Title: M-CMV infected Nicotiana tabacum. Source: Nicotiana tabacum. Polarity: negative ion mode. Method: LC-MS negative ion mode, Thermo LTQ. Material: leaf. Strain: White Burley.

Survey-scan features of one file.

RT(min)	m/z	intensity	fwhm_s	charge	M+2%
0.69	567.0	1.9e3	4	-	-
0.69	580.0	1.8e3	3	-	-
0.69	575.0	1.7e3	5	-	-
0.69	474.0	1.7e3	6	-	-
0.69	264.1	1.7e3	8	-	-
0.69	510.1	1.6e3	5	-	-
0.69	768.9	1.5e3	2	-	-
0.69	399.2	1.4e3	3	-	-
0.69	665.1	1.4e3	3	-	-
0.69	226.0	5.5e3	3	-	-
0.69	403.1	4.8e3	3	-	-
0.69	397.0	4.1e3	3	-	-
0.69	311.1	3.8e3	3	-	-
0.69	90.3	3.6e3	2	-	-
0.69	174.2	3.3e3	3	-	-
0.69	435.0	3.3e3	3	-	-
0.69	514.0	2.8e3	2	-	-
0.69	476.0	2.7e3	2	-	-
0.69	107.1	2.7e3	3	-	-
0.69	426.0	2.3e3	5	-	-
0.69	441.9	2.3e3	6	-	-
0.69	492.0	2.1e3	6	-	-
0.69	391.1	2.0e3	7	-	-
0.69	214.3	1.9e3	5	-	-
0.69	427.1	1.6e3	4	-	-
0.69	351.1	1.5e3	4	-	-
0.69	475.1	1.4e3	3	-	-
0.69	390.0	1.4e3	3	-	-
0.69	676.1	1.2e3	4	-	-
0.70	315.0	5.2e3	4	-	-
0.70	207.2	3.3e3	4	-	-
0.70	228.1	3.1e3	4	-	-
0.70	308.0	2.9e3	5	-	-
0.70	591.1	2.4e3	8	-	-
0.70	273.0	2.3e3	9	-	-
0.70	552.0	1.6e3	4	-	-
0.70	731.9	1.5e3	1	-	-
0.70	574.0	1.5e3	2	-	-
0.70	690.8	1.0e3	4	-	-
0.70	616.1	1.0e3	3	-	-
0.71	304.0	2.7e3	2	-	-
0.71	321.1	2.7e3	7	-	-
0.71	482.0	1.6e3	4	-	-
0.71	85.1	9.9e2	9	-	-
0.71	697.1	9.4e2	5	-	-
0.72	111.1	4.7e3	9	-	-
0.72	155.1	2.6e3	5	-	-
0.72	422.0	2.2e3	3	-	-
0.72	271.0	1.9e3	6	-	-
0.72	402.1	1.4e3	4	-	-
0.72	480.0	1.3e3	5	-	-
0.72	631.9	1.0e3	6	-	-
0.72	481.2	8.5e2	5	-	-
0.72	398.8	1.8e3	5	-	-
0.72	572.9	1.1e3	5	-	-
0.72	524.0	9.7e2	3	-	-
0.72	662.9	8.2e2	3	-	-
0.73	153.1	2.6e3	3	-	-
0.73	120.0	2.6e3	27	-	-
0.73	393.1	2.2e3	4	-	-
0.73	234.9	2.1e3	5	-	-
0.73	339.0	2.0e3	7	-	-
0.73	420.0	1.9e3	3	-	-
0.73	423.2	1.7e3	6	-	-
0.73	532.1	1.5e3	4	-	-
0.73	418.2	1.5e3	3	-	-
0.73	256.0	1.5e3	4	-	-
0.73	194.1	1.5e3	5	-	-
0.73	467.1	1.2e3	3	-	-
0.73	109.1	9.8e2	3	-	-
0.73	664.0	8.7e2	3	-	-
0.73	741.1	5.5e2	3	-	-
0.74	256.8	3.8e3	7	-	-
0.74	189.1	3.4e3	3	-	-
0.74	212.1	2.6e3	8	-	-
0.74	377.0	1.9e3	3	-	-
0.74	293.0	1.2e3	4	-	-
0.74	561.0	1.2e3	3	-	-
0.74	514.8	1.2e3	4	-	-
0.74	538.9	1.1e3	4	-	-
0.74	529.3	9.8e2	5	-	-
0.74	586.9	8.1e2	2	-	-
0.74	522.1	8.1e2	4	-	-
0.74	652.4	5.1e2	3	-	-
0.75	177.1	4.0e3	8	-	-
0.75	552.9	3.4e3	2	-	-
0.75	493.0	3.0e3	3	-	-
0.75	461.1	2.7e3	4	-	-
0.75	300.4	2.5e3	5	-	-
0.75	439.1	2.3e3	4	-	-
0.75	536.3	2.0e3	3	-	-
0.75	499.0	1.9e3	2	-	-
0.75	240.0	1.9e3	4	-	-
0.75	495.0	1.8e3	3	-	-
0.75	290.1	1.8e3	5	-	-
0.75	534.9	1.7e3	5	-	-
0.75	602.1	1.7e3	2	-	-
0.75	258.0	1.4e3	7	-	-
0.75	462.1	1.4e3	10	-	-
0.75	236.1	1.1e3	5	-	-
0.75	707.8	1.1e3	4	-	-
0.75	500.1	1.1e3	2	-	-
0.75	274.1	1.1e3	5	-	-
0.75	80.3	1.0e3	5	-	-
0.75	706.8	9.9e2	3	-	-
0.75	497.1	9.8e2	6	-	-
0.75	662.0	9.6e2	3	-	-
0.75	623.5	8.7e2	3	-	-
0.75	314.2	8.1e2	5	-	-
0.75	634.6	7.2e2	4	-	-
0.75	729.9	5.5e2	4	-	-
0.75	653.0	5.3e2	4	-	-
0.75	787.0	5.2e2	3	-	-
0.76	299.0	3.9e3	5	-	-
0.76	334.9	3.8e3	2	-	-
0.76	473.2	2.8e3	2	-	-
0.76	478.1	2.7e3	3	-	-
0.76	275.0	2.7e3	5	-	-
0.76	297.0	2.3e3	6	-	-
0.76	316.1	2.2e3	3	-	-
0.76	265.0	1.6e3	6	-	-
0.76	538.0	1.4e3	6	-	-
0.76	496.0	1.2e3	6	-	-
0.76	550.8	1.1e3	1	-	-
0.76	490.1	9.8e2	3	-	-
0.76	460.2	9.5e2	5	-	-
0.76	775.1	7.8e2	5	-	-
0.76	655.8	5.9e2	1	-	-
0.76	416.2	5.1e3	3	1	-
0.76	202.0	1.9e3	6	-	-
0.76	318.4	1.7e3	5	-	-
0.76	338.2	1.7e3	6	-	-
0.76	639.9	1.0e3	4	-	-
0.77	159.1	5.0e3	5	-	-
0.77	284.1	4.5e3	3	-	-
0.77	295.0	1.3e3	5	-	-
0.77	306.0	8.2e2	4	-	-
0.77	773.2	6.2e2	5	-	-
0.78	276.9	3.1e3	6	-	-
0.78	219.9	2.6e3	3	-	-
0.79	144.2	4.2e3	3	-	-
0.79	203.0	4.2e3	6	-	-
0.79	277.9	1.4e3	6	-	-
0.79	510.5	9.3e2	2	-	-
0.79	518.7	9.1e2	7	-	-
0.79	206.0	5.1e2	7	-	-
0.80	86.1	2.3e3	4	-	-
0.80	571.2	5.7e2	4	-	-
0.80	204.1	4.8e3	2	-	-
0.80	206.2	8.9e2	3	-	-
0.80	502.2	8.1e2	3	-	-
0.80	647.9	5.5e2	4	-	-
0.81	478.7	4.5e3	4	-	-
0.81	530.1	1.8e3	2	-	-
0.81	566.1	1.5e3	4	-	-
0.81	501.0	1.1e3	3	-	-
0.81	509.3	1.1e3	3	-	-
0.81	464.9	9.2e2	7	-	-
0.81	463.9	9.0e2	5	-	-
0.81	517.0	8.4e2	8	-	-
0.81	511.2	7.7e2	4	-	-
0.81	544.1	7.4e2	4	-	-
0.81	550.1	7.3e2	4	-	-
0.81	765.3	7.0e2	3	-	-
0.81	466.0	5.3e2	5	-	-
0.82	419.0	4.5e3	4	1	-
0.82	440.8	4.0e3	3	-	-
0.82	377.2	3.3e3	3	-	-
0.82	759.3	2.7e3	2	1	-
0.82	479.0	2.5e3	4	-	-
0.82	477.1	1.4e3	3	-	-
0.82	528.1	1.3e3	3	-	-
0.82	791.0	1.2e3	3	-	-
0.82	515.2	1.0e3	2	-	-
0.82	766.1	1.0e3	3	-	-
0.82	782.3	9.0e2	3	-	-
0.82	584.3	8.5e2	2	-	-
0.82	825.1	7.9e2	3	-	-
0.82	473.2	7.7e2	2	-	-
0.82	560.3	6.3e2	3	-	-
0.83	743.2	5.4e3	2	1	-
0.83	379.1	5.3e3	3	-	-
0.83	377.0	4.4e3	4	-	-
0.83	727.2	3.2e3	2	1	-
0.83	745.2	2.8e3	2	1	-
0.83	234.1	2.6e3	3	-	-
0.83	401.1	2.3e3	3	-	-
0.83	767.1	1.6e3	2	1	-
0.83	409.1	1.5e3	3	1	-
0.83	487.1	1.4e3	2	-	-
0.83	190.1	1.2e3	4	-	-
0.83	576.1	1.2e3	2	-	-
0.83	804.8	1.1e3	3	-	-
0.83	780.9	8.9e2	2	-	-
0.83	588.2	7.0e2	3	-	-
0.83	534.4	5.4e2	4	-	-
0.83	786.9	5.4e2	2	-	-
0.84	421.0	4.7e3	3	-	-
0.84	130.1	3.0e3	3	-	-
0.84	418.6	2.6e3	5	-	-
0.84	463.0	1.6e3	3	-	-
0.84	476.3	1.0e3	2	-	-
0.84	494.3	6.6e2	3	-	-
0.84	496.7	5.2e2	4	1	-
0.85	276.3	1.1e3	3	-	-
0.86	244.5	1.1e3	2	-	-
0.86	274.2	7.0e2	9	-	-
0.86	289.0	5.0e2	2	-	-
0.87	236.8	1.7e3	8	-	-
0.87	665.2	7.7e2	2	-	-
0.88	311.1	3.3e3	3	1	-
0.88	204.1	1.7e3	3	-	-
0.88	309.2	1.2e3	3	-	-
0.88	246.1	8.5e2	3	-	-
0.88	288.2	6.2e2	3	-	-
0.88	373.1	5.8e2	2	-	-
0.88	317.0	5.5e2	4	-	-
0.88	282.2	5.2e2	3	-	-
0.88	371.9	5.0e2	3	-	-
0.89	260.0	4.8e3	3	-	-
0.89	221.0	2.3e3	4	-	-
0.89	333.0	8.2e2	6	-	-
0.89	326.0	6.0e2	3	-	-
0.89	262.0	5.7e2	4	-	-
0.89	417.1	3.3e3	2	1	-
0.89	305.0	7.7e2	4	-	-
0.90	264.9	3.6e3	2	1	-
0.90	215.1	2.8e3	2	-	-
0.90	304.0	1.9e3	3	-	-
0.90	110.2	5.4e2	19	-	-
0.91	254.3	1.9e3	11	-	-
0.91	200.2	1.3e3	11	-	-
0.93	503.3	2.1e3	2	1	6
0.93	525.3	5.2e2	2	1	-
0.94	234.1	1.1e3	3	-	-
0.94	550.1	8.7e2	6	-	-
0.94	307.2	8.0e2	3	-	-
0.94	329.1	4.8e3	3	1	-
0.94	350.1	6.0e2	3	-	-
0.94	351.1	5.2e2	4	-	-
0.95	236.2	8.9e2	10	-	-
0.95	682.4	6.4e2	2	-	-
0.96	382.2	8.2e2	2	-	-
0.96	297.1	7.1e2	10	-	-
0.97	536.2	1.7e3	3	-	-
0.97	80.7	8.7e2	2	-	-
0.98	178.4	3.2e3	5	-	-
0.99	222.1	1.0e3	5	-	-
1.01	197.0	5.5e3	2	1	-
1.01	327.1	1.3e3	2	-	-
1.01	503.2	1.2e3	3	1	-
1.02	243.0	2.3e3	2	1	-
1.03	305.0	1.6e3	3	-	-
1.03	319.8	1.2e3	2	-	-
1.04	393.1	8.7e2	3	-	-
1.05	96.3	2.5e3	21	-	-
1.05	311.0	1.3e3	3	-	-
1.05	293.0	6.0e2	4	-	-
1.06	253.1	2.2e3	3	-	-
1.06	326.4	8.4e2	4	-	-
1.06	694.6	7.6e2	6	1	-
1.06	252.4	7.4e2	5	-	-
1.07	303.0	3.0e3	3	-	-
1.07	267.1	2.4e3	3	-	-
1.07	268.2	1.7e3	5	-	-
1.07	271.1	1.4e3	3	1	-
1.07	251.0	1.3e3	4	-	-
1.07	402.1	1.3e3	3	-	-
1.07	204.1	1.0e3	3	-	-
1.07	358.3	8.9e2	4	-	-
1.07	445.2	5.1e2	3	-	-
1.07	197.0	3.1e3	3	-	-
1.07	344.0	2.9e3	3	-	-
1.07	269.0	2.9e3	3	1	-
1.07	477.3	2.9e3	2	1	-
1.07	401.1	2.2e3	2	-	-
1.07	493.2	2.1e3	2	1	12
1.07	403.0	1.9e3	2	-	-
1.07	235.0	1.9e3	2	-	-
1.07	535.3	1.8e3	2	1	-
1.07	359.1	1.8e3	2	1	27
1.07	338.2	1.7e3	2	1	-
1.07	417.1	1.3e3	2	1	-
1.07	81.1	1.2e3	66	-	-
1.07	479.3	1.2e3	2	-	-
1.07	404.1	1.2e3	2	1	-
1.07	371.1	9.5e2	3	-	-
1.07	669.3	9.5e2	2	-	-
1.07	551.2	9.4e2	2	1	-
1.07	196.2	8.6e2	3	-	-
1.07	331.1	8.5e2	2	-	-
1.07	537.2	8.5e2	2	-	-
1.07	325.2	6.5e2	3	-	-
1.07	447.2	5.9e2	3	-	-
1.07	358.1	5.8e2	4	-	-
1.07	337.2	5.2e2	3	-	-
1.08	148.1	4.6e3	3	-	-
1.08	202.1	3.6e3	3	-	-
1.08	245.0	2.7e3	2	-	-
1.08	308.0	1.7e3	3	-	-
1.08	206.0	1.4e3	3	-	-
1.08	397.1	1.2e3	3	-	-
1.08	291.0	9.5e2	3	1	-
1.11	279.1	4.6e3	2	1	-
1.11	373.1	2.5e3	2	1	-
1.11	439.2	1.2e3	2	1	-
1.11	437.2	6.0e2	2	-	-
1.11	299.2	5.1e2	3	-	-
1.11	342.1	5.1e2	3	-	-
1.12	247.0	1.7e3	2	-	-
1.12	297.2	8.4e2	4	-	-
1.12	246.2	5.5e2	6	-	-
1.13	503.2	2.1e3	2	1	-
1.14	200.0	1.7e3	3	-	-
1.14	259.1	1.2e3	5	-	-
1.15	90.2	2.3e3	22	-	-
1.15	257.1	1.3e3	2	-	-
1.16	156.1	6.6e2	7	-	-
1.16	325.2	6.2e2	3	-	-
1.16	460.2	6.0e2	3	-	-
1.17	100.1	4.4e3	9	-	-
1.17	188.1	3.0e3	3	-	-
1.17	313.1	1.9e3	4	-	-
1.17	260.9	1.6e3	3	1	-
1.17	216.2	1.2e3	3	-	-
1.17	365.0	1.1e3	2	1	-
1.17	287.0	8.1e2	2	-	-
1.17	359.1	7.5e2	3	-	-
1.17	346.2	7.3e2	2	-	-
1.17	405.1	6.8e2	3	-	-
1.17	495.9	6.5e2	2	-	-
1.17	465.3	5.8e2	4	1	-
1.18	309.2	5.5e3	2	1	-
1.18	281.0	2.2e3	2	-	-
1.18	172.1	2.2e3	3	-	-
1.18	302.1	1.7e3	2	-	-
1.18	445.2	1.2e3	2	1	-
1.18	279.9	1.1e3	2	-	-
1.18	258.0	1.1e3	2	-	-
1.18	235.1	9.6e2	3	-	-
1.18	303.1	9.2e2	2	-	-
1.18	317.4	9.0e2	11	-	-
1.18	467.2	8.4e2	3	1	28
1.18	295.0	7.4e2	2	-	-
1.18	156.3	7.1e2	7	-	-
1.18	240.1	6.6e2	2	-	-
1.18	238.0	9.5e2	6	-	-
1.18	318.0	5.1e2	4	-	-
1.19	190.1	9.6e2	7	-	-
1.19	278.2	6.1e2	10	-	-
1.21	225.9	3.0e3	3	-	-
1.23	236.4	1.0e3	10	-	-
1.24	282.1	9.0e2	5	-	-
1.25	111.1	1.4e3	4	-	-
1.25	342.0	6.7e2	5	-	-
1.26	274.1	1.2e3	3	-	-
1.26	380.1	6.3e2	2	-	-
1.26	433.2	5.5e2	3	-	-
1.27	503.0	1.6e3	3	1	13
1.27	459.1	1.4e3	2	1	11
1.28	173.0	2.7e3	3	-	-
1.28	373.2	1.3e3	4	-	-
1.28	216.1	7.7e2	4	-	-
1.29	217.2	2.9e3	4	-	-
1.29	297.1	2.2e3	2	1	30
1.29	108.1	9.6e2	4	-	-
1.29	467.2	7.9e2	2	-	-
1.29	610.2	6.7e2	3	-	-
1.29	190.2	8.5e2	6	-	-
1.29	258.1	6.0e2	5	-	-
1.29	314.1	5.8e2	2	-	-
1.30	270.1	7.8e2	3	-	-
1.31	300.0	2.6e3	2	-	-
1.32	170.0	3.1e3	3	-	-
1.32	142.1	1.5e3	3	-	-
1.32	247.1	1.2e3	3	-	-
1.32	353.2	9.7e2	2	-	-
1.33	361.1	3.9e3	2	1	10
1.33	611.1	1.2e3	2	-	-
1.33	188.0	1.0e3	3	-	-
1.33	328.2	8.5e2	3	-	-
1.34	421.2	8.1e2	3	1	-
1.35	218.1	4.0e3	2	-	-
1.35	311.0	2.0e3	2	1	-
1.35	458.3	5.1e2	2	-	-
1.36	96.3	2.4e3	5	-	-
1.36	509.1	4.4e3	1	1	-
1.36	315.1	3.4e3	2	-	-
1.36	217.2	2.0e3	4	-	-
1.36	260.9	2.0e3	2	-	-
1.36	286.2	1.3e3	3	-	-
1.36	303.1	1.1e3	2	-	-
1.36	479.2	7.5e2	3	-	-
1.36	495.1	6.8e2	3	-	-
1.36	356.4	6.7e2	1	-	-
1.36	549.0	5.3e2	3	-	-
1.37	342.8	3.7e3	2	-	-
1.37	326.9	2.1e3	2	-	-
1.37	305.0	2.0e3	4	-	-
1.37	525.1	1.9e3	1	1	-
